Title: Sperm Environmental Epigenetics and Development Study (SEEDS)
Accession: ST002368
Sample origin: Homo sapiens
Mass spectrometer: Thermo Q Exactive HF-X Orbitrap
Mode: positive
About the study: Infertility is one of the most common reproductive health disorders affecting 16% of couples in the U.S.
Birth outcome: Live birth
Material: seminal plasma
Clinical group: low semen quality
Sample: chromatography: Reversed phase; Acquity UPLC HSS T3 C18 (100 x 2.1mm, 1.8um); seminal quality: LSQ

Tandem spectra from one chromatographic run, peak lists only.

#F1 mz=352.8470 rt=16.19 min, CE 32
88.311:100

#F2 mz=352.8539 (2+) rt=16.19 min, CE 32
88.310:100 88.321:56 536.486:46 57.530:45 116.752:44 302.787:43 52.097:42

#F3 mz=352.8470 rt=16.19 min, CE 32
88.309:100

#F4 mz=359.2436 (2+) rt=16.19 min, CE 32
405.213:100 57.070:72 71.086:59 95.086:57 313.273:53 241.021:47 85.101:44 461.244:43 109.102:38 81.070:37 387.208:29 166.985:27 479.250:27 83.085:27 406.213:26 239.236:26 240.131:21 208.994:21

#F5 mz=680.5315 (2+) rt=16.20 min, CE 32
298.310:100 350.257:93 350.759:22 231.143:10 102.092:7 112.028:6 313.203:5 223.048:5 295.195:4 387.242:4 131.001:3

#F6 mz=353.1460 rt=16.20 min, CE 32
215.787:100 302.799:96 61.092:86 53.970:81

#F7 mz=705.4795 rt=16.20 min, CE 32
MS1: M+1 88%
355.195:100 393.212:64 705.484:59 407.227:47 225.060:18 467.247:16 411.221:14 313.274:14 437.234:14 154.982:14 211.045:14 631.443:11 197.029:11 211.006:10 199.008:9 337.185:9 419.222:9 381.216:9

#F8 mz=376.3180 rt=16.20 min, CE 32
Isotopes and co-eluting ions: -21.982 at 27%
376.319:100 330.181:2 94.072:1 312.171:1 310.153:1 94.086:1

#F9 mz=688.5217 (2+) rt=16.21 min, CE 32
313.275:100 358.241:34 357.744:33 403.212:31 329.176:30 239.237:29 385.201:25 477.246:20 311.168:19 697.478:15 95.085:13 109.101:13 314.278:11 1232.016:11 328.174:11 402.210:10 152.616:9

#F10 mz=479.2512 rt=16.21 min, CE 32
405.215:100 461.241:25 313.273:25 387.205:24 166.985:22 479.252:10 209.084:10 174.990:9 223.010:8 247.048:8 173.010:8 189.006:8 331.180:8 205.001:8 233.032:8 314.177:7 208.996:7 158.996:7

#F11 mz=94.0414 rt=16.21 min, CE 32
94.043:100 67.054:58 66.046:23 53.039:16 55.054:15

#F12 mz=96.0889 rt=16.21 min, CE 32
96.090:100 68.058:74 68.050:57 69.045:54 67.054:34 55.054:27 79.054:25

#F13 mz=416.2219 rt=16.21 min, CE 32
314.208:100 296.199:50 55.935:23 313.206:23 72.937:22 370.231:20 90.948:18 332.219:14 128.963:14 295.194:10 133.966:10 105.934:10 113.977:10 71.929:9 89.940:9 129.971:9 328.182:8 102.947:8

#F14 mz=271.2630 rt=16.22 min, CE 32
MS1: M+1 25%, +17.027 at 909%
271.261:100 57.070:19 103.075:17 71.086:12 69.070:11 83.085:11 224.955:8 117.090:7 55.055:7 85.102:7 97.101:6 95.086:6 90.038:6 78.014:5

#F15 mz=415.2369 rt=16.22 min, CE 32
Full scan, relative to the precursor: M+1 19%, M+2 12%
313.205:100 295.194:52 369.231:16 331.220:13 327.218:8 91.054:4 112.990:4 313.120:3 80.948:3 397.230:3 339.222:3 123.024:2 56.965:2 313.288:2

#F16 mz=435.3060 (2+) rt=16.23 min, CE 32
184.073:100 425.802:32 264.268:25 426.799:19 196.976:15 426.302:15 313.274:13 86.096:12 256.004:11 389.202:9 265.270:6 168.980:5 125.000:4 152.986:4 185.077:4 259.001:4 195.978:4 181.053:4

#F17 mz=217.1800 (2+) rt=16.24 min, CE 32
99.081:100 202.963:99 189.021:90 186.969:55 73.065:40 174.933:27 160.917:20 80.948:15 188.949:14 70.958:13 171.010:13 203.032:12 55.055:11 54.272:10 72.937:9 126.984:9 54.279:8 130.980:7

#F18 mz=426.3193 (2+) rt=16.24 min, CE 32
426.324:100 417.315:28 264.268:24 184.074:24 417.815:15 180.957:14 86.096:11 162.947:10 240.031:8 198.969:7 243.637:7 187.947:7 129.525:7 366.193:5 265.273:5 80.948:4 93.069:3 104.107:3

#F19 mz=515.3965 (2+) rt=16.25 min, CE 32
80.948:100 302.813:92 283.862:71 282.773:63 290.427:61

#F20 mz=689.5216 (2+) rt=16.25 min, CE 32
104.107:100 181.737:38

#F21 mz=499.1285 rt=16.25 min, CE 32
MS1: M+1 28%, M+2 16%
499.128:100 302.767:1

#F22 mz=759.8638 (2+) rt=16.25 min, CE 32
598.891:100 599.893:32 439.915:30 184.074:23 757.866:20 453.931:11 600.894:11 435.919:10 405.873:10 920.834:9 596.901:8 584.902:8 397.904:7 440.909:6 291.804:6 538.873:5 612.897:5 307.801:5

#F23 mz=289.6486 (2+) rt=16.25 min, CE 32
106.086:100 88.076:51 256.004:45 107.090:37 57.070:35 71.086:33 271.282:26 312.032:21 232.108:19 85.101:18 89.079:16 330.040:16 289.648:15 70.065:13 240.099:12 104.107:11 72.318:11 156.519:10

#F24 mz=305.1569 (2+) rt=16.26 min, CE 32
305.159:100 220.884:40 218.868:31 202.873:30 256.003:29 289.648:22 290.961:19 308.973:18 312.030:17 330.040:13 57.070:10 240.099:10 201.866:9 219.874:9 71.086:9 149.549:8 95.085:8 67.935:7

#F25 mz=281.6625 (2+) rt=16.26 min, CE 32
148.532:100 281.662:86 157.538:73 250.179:53 184.074:35 272.656:25 129.525:24 104.107:24 299.189:18 299.061:17 112.991:16 240.102:13 164.545:11 57.070:11 120.519:11 97.102:10 95.085:10 83.086:10

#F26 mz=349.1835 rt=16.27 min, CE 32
349.182:100 272.981:9 320.956:5 302.945:4 218.891:3 216.873:3 200.879:3 113.961:1

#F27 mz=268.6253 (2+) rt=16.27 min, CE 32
213.956:100 57.070:37 95.086:35 195.946:29 226.941:26 222.953:26 212.958:24 211.961:23 71.085:21 108.959:21 200.896:18 109.101:17 83.086:15 85.101:15 240.965:14 81.070:13 97.101:12 214.913:12

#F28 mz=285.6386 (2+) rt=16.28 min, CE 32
271.983:100 216.955:99 213.953:84 215.957:80 272.981:56 71.086:48 95.085:46 57.070:44 85.101:30 269.981:29 81.070:26 109.101:25 214.939:21 195.946:20 97.101:19 83.085:19 123.117:16 67.054:16

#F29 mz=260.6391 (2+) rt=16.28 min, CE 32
477.229:100 219.876:69 246.052:50 136.931:49 220.882:39 154.942:37 247.050:33 459.224:32 216.042:30 213.961:29 210.968:24 228.938:24 201.867:22 217.039:21 203.938:21 231.970:20 185.927:20 65.279:20

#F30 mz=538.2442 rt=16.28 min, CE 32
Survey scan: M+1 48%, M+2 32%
271.983:100 215.957:47 213.941:28 538.242:17 269.968:10 228.941:10 185.946:6 253.973:5 241.972:3 243.928:3 216.955:3 272.981:2
